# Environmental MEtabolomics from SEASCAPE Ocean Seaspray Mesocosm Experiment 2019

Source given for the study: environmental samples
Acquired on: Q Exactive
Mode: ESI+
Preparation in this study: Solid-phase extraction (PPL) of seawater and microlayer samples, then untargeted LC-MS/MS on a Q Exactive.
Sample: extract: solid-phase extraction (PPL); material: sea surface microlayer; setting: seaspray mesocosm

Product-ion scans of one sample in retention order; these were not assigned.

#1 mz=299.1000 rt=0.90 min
122.0709, 100
123.0737, 10
188.1172, 5
271.1010, 6
299.0969, 35

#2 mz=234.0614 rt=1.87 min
90.9469, 5
108.9575, 5
125.9609, 7
135.9449, 29
141.9703, 8
153.9554, 30
159.9813, 9
161.9609, 13
189.9905, 5
234.0607, 100

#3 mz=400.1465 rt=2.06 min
115.0208, 11
120.0469, 7
122.0707, 100
167.0918, 6
219.1224, 4
241.1109, 23
400.1451, 15

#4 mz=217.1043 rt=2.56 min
137.9349, 2
143.0838, 2
145.1007, 2
158.0587, 4
171.0784, 3
189.0656, 19
189.0897, 3
199.0494, 3
199.1109, 2
217.1046, 100

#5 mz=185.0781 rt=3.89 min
51.0676, 2
111.0431, 3
125.0591, 2
129.0686, 6
129.8876, 2
142.0765, 4
157.0630, 4
157.0998, 6
170.8408, 2
185.0767, 100

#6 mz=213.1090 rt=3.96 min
119.0592, 4
149.1845, 2
149.9857, 2
151.8639, 2
157.1001, 2
185.0576, 2
185.0941, 5
193.1214, 2
195.0777, 3
213.1084, 100

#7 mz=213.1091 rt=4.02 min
94.0647, 3
119.0595, 2
120.0628, 2
157.0636, 2
157.0999, 2
167.0695, 2
171.0794, 3
185.0951, 3
196.0938, 4
213.1081, 100

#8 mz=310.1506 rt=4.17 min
124.0750, 5
162.1014, 3
204.1006, 2
238.0858, 6
246.1105, 2
250.1281, 4
282.0752, 10
292.0807, 2
292.1165, 4
310.1505, 100

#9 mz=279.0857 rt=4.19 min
111.0436, 46
191.0694, 29
193.0489, 9
195.0642, 12
219.0645, 100
221.0436, 50
233.0784, 11
247.1072, 10
261.0741, 24
279.0877, 75

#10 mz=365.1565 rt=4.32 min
259.0682, 12
277.0937, 11
287.0647, 26
301.0772, 11
315.0911, 9
329.0736, 18
333.1042, 9
347.1168, 15
347.1627, 36
365.1561, 100

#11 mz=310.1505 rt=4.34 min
124.0751, 15
124.9515, 1
220.1311, 1
238.0852, 15
246.1104, 2
250.1271, 2
282.0751, 20
292.1147, 4
292.1859, 2
310.1501, 100

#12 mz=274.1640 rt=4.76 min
155.0934, 100
160.1319, 21
174.1481, 37
188.1073, 21
203.8860, 17
228.0992, 29
246.1121, 32
247.0530, 17
256.1150, 51
256.1675, 19

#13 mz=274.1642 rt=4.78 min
64.8974, 19
116.8550, 18
154.0862, 35
155.0934, 100
160.1337, 78
174.1476, 63
203.9157, 23
219.9539, 17
256.1140, 37
256.1692, 24

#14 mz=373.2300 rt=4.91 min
89.0593, 100
90.0628, 23
91.0631, 14
107.0688, 5
133.0854, 32
134.0882, 13
135.0893, 18
189.2108, 5
259.0409, 9
315.9565, 5

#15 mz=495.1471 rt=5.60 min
112.9125, 4
189.9574, 4
204.0752, 9
275.1844, 4
370.7135, 4
375.1974, 28
415.2465, 5
437.2365, 30
460.7955, 4
495.1449, 100

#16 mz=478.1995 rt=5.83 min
81.0882, 17
98.8606, 11
107.8876, 10
122.0709, 11
213.0685, 10
393.2095, 100
403.1591, 11
418.2042, 44
436.2143, 96
462.1909, 23

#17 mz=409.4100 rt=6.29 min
186.2210, 100
391.1429, 8

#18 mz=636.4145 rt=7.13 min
87.0430, 11
89.0593, 100
107.0691, 6
118.0900, 5
133.0853, 46
177.1102, 5
240.2743, 4
336.6801, 5
493.8064, 6
508.3630, 4

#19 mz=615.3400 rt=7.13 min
614.3427, 12
615.3451, 100

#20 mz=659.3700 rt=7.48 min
515.1057, 1
653.5988, 1
659.3697, 100

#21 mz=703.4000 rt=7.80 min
206.4788, 2
703.3969, 100

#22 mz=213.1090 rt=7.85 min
88.0752, 3
157.1010, 3
169.1018, 2
171.0796, 3
171.1158, 2
185.0588, 2
185.0961, 5
185.1321, 3
195.1171, 3
213.1094, 100

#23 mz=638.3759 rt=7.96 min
95.0154, 98
113.0257, 15
119.0154, 8
121.0309, 17
145.0677, 37
147.0469, 100
165.0575, 31
191.0727, 17
234.0749, 6
495.3174, 6

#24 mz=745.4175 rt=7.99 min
555.8758, 1
745.4174, 100

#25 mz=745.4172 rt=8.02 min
745.4167, 100

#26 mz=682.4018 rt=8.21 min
89.0592, 4
95.0155, 100
113.0260, 12
119.0157, 5
121.0313, 23
145.0676, 31
147.0469, 86
165.0573, 24
189.0935, 8
191.0732, 22

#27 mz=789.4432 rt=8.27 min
789.4429, 100

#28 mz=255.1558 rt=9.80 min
115.9535, 1
195.1015, 2
199.1108, 2
209.0947, 2
209.1316, 2
213.0913, 1
213.1095, 6
213.1270, 2
227.1419, 2
255.1558, 100

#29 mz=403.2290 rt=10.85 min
275.0549, 5
276.0576, 8
331.2080, 100
403.2255, 62

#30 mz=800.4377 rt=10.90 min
86.0961, 21
198.1117, 53
226.1068, 69
254.0219, 5
283.1279, 50
292.9018, 5
342.1661, 30
352.1494, 100
370.1590, 20
663.2177, 5
